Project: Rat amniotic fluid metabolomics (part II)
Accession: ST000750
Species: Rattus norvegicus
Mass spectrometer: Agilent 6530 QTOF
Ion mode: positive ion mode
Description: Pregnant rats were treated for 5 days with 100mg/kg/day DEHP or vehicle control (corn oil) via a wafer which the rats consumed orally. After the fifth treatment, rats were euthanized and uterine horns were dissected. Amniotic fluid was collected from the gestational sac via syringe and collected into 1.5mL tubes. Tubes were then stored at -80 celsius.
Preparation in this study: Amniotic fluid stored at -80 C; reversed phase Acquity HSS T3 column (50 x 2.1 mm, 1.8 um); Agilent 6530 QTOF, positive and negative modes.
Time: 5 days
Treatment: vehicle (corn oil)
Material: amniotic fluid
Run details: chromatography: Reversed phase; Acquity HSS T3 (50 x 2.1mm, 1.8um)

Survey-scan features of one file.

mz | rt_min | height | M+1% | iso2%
127.979 | 27.93 | 6.0e3 | - | -
117.956 | 27.94 | 2.6e3 | - | -
272.947 | 27.95 | 3.5e3 | - | -
168.014 | 27.95 | 2.1e3 | - | -
143.029 | 27.97 | 3.2e3 | - | -
323.226 | 27.99 | 2.1e3 | - | -
187.983 | 27.99 | 2.8e3 | - | -
144.064 | 28.01 | 2.5e3 | - | -
696.590 | 28.01 | 2.1e3 | - | -
146.959 | 28.02 | 2.0e3 | - | -
158.996 | 28.04 | 3.3e3 | - | -
290.931 | 28.04 | 2.1e3 | - | -
170.990 | 28.04 | 1.9e3 | - | -
337.105 | 28.08 | 1.9e3 | - | -
127.980 | 28.09 | 5.8e3 | - | -
117.957 | 28.09 | 2.8e3 | - | -
295.192 | 28.09 | 2.9e3 | - | -
855.738 | 28.09 | 2.1e3 | - | -
739.600 | 28.10 | 1.9e3 | 58 | -
147.953 | 28.11 | 3.3e3 | - | -
214.984 | 28.11 | 2.2e3 | - | -
128.981 | 28.13 | 2.4e3 | - | -
645.543 | 28.14 | 1.1e4 | 49 | 12
309.208 | 28.14 | 3.2e3 | - | -
672.608 | 28.16 | 4.6e3 | 40 | -
168.015 | 28.16 | 2.2e3 | - | -
305.017 | 28.17 | 2.3e3 | - | -
696.570 | 28.18 | 3.0e3 | 30 | -
147.957 | 28.22 | 3.4e3 | - | -
336.223 | 28.22 | 2.7e3 | - | -
658.611 | 28.22 | 2.5e3 | - | -
309.212 | 28.22 | 2.2e3 | - | -
896.723 | 28.23 | 2.8e3 | - | -
178.951 | 28.24 | 2.5e3 | - | -
168.016 | 28.24 | 2.0e3 | - | -
117.955 | 28.25 | 2.3e3 | - | -
927.741 | 28.26 | 2.7e3 | - | -
603.532 | 28.28 | 3.7e3 | 47 | 21
169.078 | 28.28 | 2.4e3 | - | -
448.858 | 28.29 | 2.3e3 | - | -
182.973 | 28.29 | 3.2e3 | - | -
147.953 | 28.30 | 3.4e3 | - | -
295.195 | 28.31 | 3.3e3 | - | -
926.731 | 28.31 | 2.7e3 | - | -
304.261 | 28.32 | 3.1e3 | - | -
127.983 | 28.39 | 5.9e3 | - | -
448.356 | 28.39 | 3.8e3 | - | -
895.718 | 28.41 | 4.9e3 | - | -
309.211 | 28.43 | 3.1e3 | - | -
127.966 | 28.44 | 7.9e3 | - | -
693.558 | 28.44 | 7.3e3 | - | -
117.957 | 28.45 | 2.8e3 | - | -
187.983 | 28.45 | 2.3e3 | - | -
305.017 | 28.46 | 2.3e3 | - | -
156.986 | 28.48 | 4.0e3 | - | -
147.956 | 28.48 | 3.3e3 | - | -
672.580 | 28.49 | 3.1e3 | - | -
187.986 | 28.50 | 2.6e3 | - | -
146.958 | 28.50 | 2.2e3 | - | -
128.981 | 28.52 | 2.5e3 | - | -
270.934 | 28.52 | 1.9e3 | - | -
170.992 | 28.54 | 2.0e3 | - | -
158.995 | 28.57 | 2.8e3 | - | -
214.984 | 28.57 | 2.1e3 | - | -
191.022 | 28.58 | 2.1e3 | - | -
127.981 | 28.60 | 6.0e3 | - | -
720.579 | 28.60 | 4.0e3 | - | -
182.972 | 28.60 | 3.7e3 | - | -
144.065 | 28.61 | 2.6e3 | - | -
305.017 | 28.61 | 2.3e3 | - | -
158.997 | 28.62 | 2.6e3 | - | -
826.698 | 28.64 | 5.8e3 | - | -
187.983 | 28.65 | 2.7e3 | - | -
694.562 | 28.66 | 4.1e3 | - | -
157.083 | 28.67 | 2.4e3 | - | -
270.937 | 28.67 | 2.0e3 | - | -
902.777 | 28.67 | 1.9e3 | - | -
178.950 | 28.68 | 1.9e3 | - | -
305.005 | 28.69 | 2.4e3 | - | -
144.065 | 28.78 | 2.4e3 | - | -
719.574 | 28.79 | 7.2e3 | - | -
117.955 | 28.79 | 2.2e3 | - | -
825.695 | 28.81 | 9.4e3 | - | -
818.616 | 28.81 | 3.1e3 | 37 | -
305.017 | 28.84 | 2.2e3 | - | -
817.613 | 28.84 | 5.0e3 | - | -
323.228 | 28.84 | 2.3e3 | - | -
876.727 | 28.86 | 2.3e3 | - | -
187.984 | 28.89 | 2.8e3 | - | -
168.016 | 28.89 | 2.1e3 | - | -
178.950 | 28.90 | 2.1e3 | - | -
924.716 | 28.91 | 1.9e3 | - | -
855.733 | 28.92 | 5.0e3 | - | -
117.956 | 28.93 | 2.7e3 | - | -
672.587 | 28.94 | 2.7e3 | - | -
185.111 | 28.95 | 4.7e3 | - | -
923.713 | 28.97 | 2.7e3 | - | -
305.018 | 28.99 | 2.2e3 | - | -
127.956 | 28.99 | 8.3e3 | - | -
393.298 | 29.02 | 2.1e3 | - | -
290.931 | 29.04 | 1.9e3 | - | -
185.112 | 29.04 | 4.3e3 | - | -
86.960 | 29.07 | 2.2e3 | - | -
127.980 | 29.08 | 6.1e3 | - | -
304.261 | 29.10 | 3.3e3 | - | -
272.947 | 29.12 | 3.5e3 | - | -
147.954 | 29.13 | 3.0e3 | - | -
133.971 | 29.13 | 2.0e3 | - | -
270.935 | 29.13 | 2.0e3 | - | -
117.956 | 29.15 | 2.7e3 | - | -
239.150 | 29.15 | 1.9e3 | - | -
167.065 | 29.17 | 6.0e3 | 14 | -
344.800 | 29.23 | 2.5e3 | - | -
144.982 | 29.24 | 3.6e3 | - | -
147.951 | 29.24 | 2.7e3 | - | -
650.646 | 29.24 | 2.4e3 | 50 | -
147.956 | 29.25 | 2.9e3 | - | -
128.983 | 29.26 | 2.7e3 | - | -
447.350 | 29.28 | 2.1e3 | - | -
127.981 | 29.35 | 5.9e3 | - | -
214.984 | 29.35 | 2.3e3 | - | -
128.979 | 29.35 | 2.2e3 | - | -
133.970 | 29.35 | 2.0e3 | - | -
128.983 | 29.41 | 2.2e3 | - | -
229.945 | 29.42 | 2.9e3 | - | -
144.065 | 29.42 | 2.3e3 | - | -
187.986 | 29.42 | 2.3e3 | - | -
272.948 | 29.47 | 3.0e3 | - | -
337.105 | 29.47 | 1.9e3 | - | -
309.209 | 29.49 | 3.4e3 | - | -
146.954 | 29.52 | 2.0e3 | - | -
144.980 | 29.57 | 3.9e3 | - | -
147.953 | 29.59 | 3.2e3 | - | -
895.716 | 29.59 | 2.2e3 | 52 | 29
178.951 | 29.59 | 2.0e3 | - | -
147.956 | 29.60 | 2.8e3 | - | -
144.065 | 29.61 | 2.4e3 | - | -
182.971 | 29.62 | 3.3e3 | - | -
447.853 | 29.64 | 1.9e3 | - | -
158.996 | 29.64 | 3.1e3 | - | -
144.064 | 29.68 | 2.2e3 | - | -
178.948 | 29.68 | 2.0e3 | - | -
168.017 | 29.69 | 2.0e3 | - | -
305.018 | 29.71 | 2.3e3 | - | -
146.957 | 29.71 | 2.0e3 | - | -
309.208 | 29.72 | 3.1e3 | - | -
393.297 | 29.75 | 2.1e3 | - | -
144.982 | 29.77 | 3.7e3 | - | -
182.971 | 29.78 | 3.1e3 | - | -
309.212 | 29.79 | 2.5e3 | - | -
168.014 | 29.81 | 1.9e3 | - | -
239.152 | 29.82 | 2.3e3 | - | -
169.084 | 29.86 | 2.1e3 | - | -
323.231 | 29.92 | 2.1e3 | 28 | -
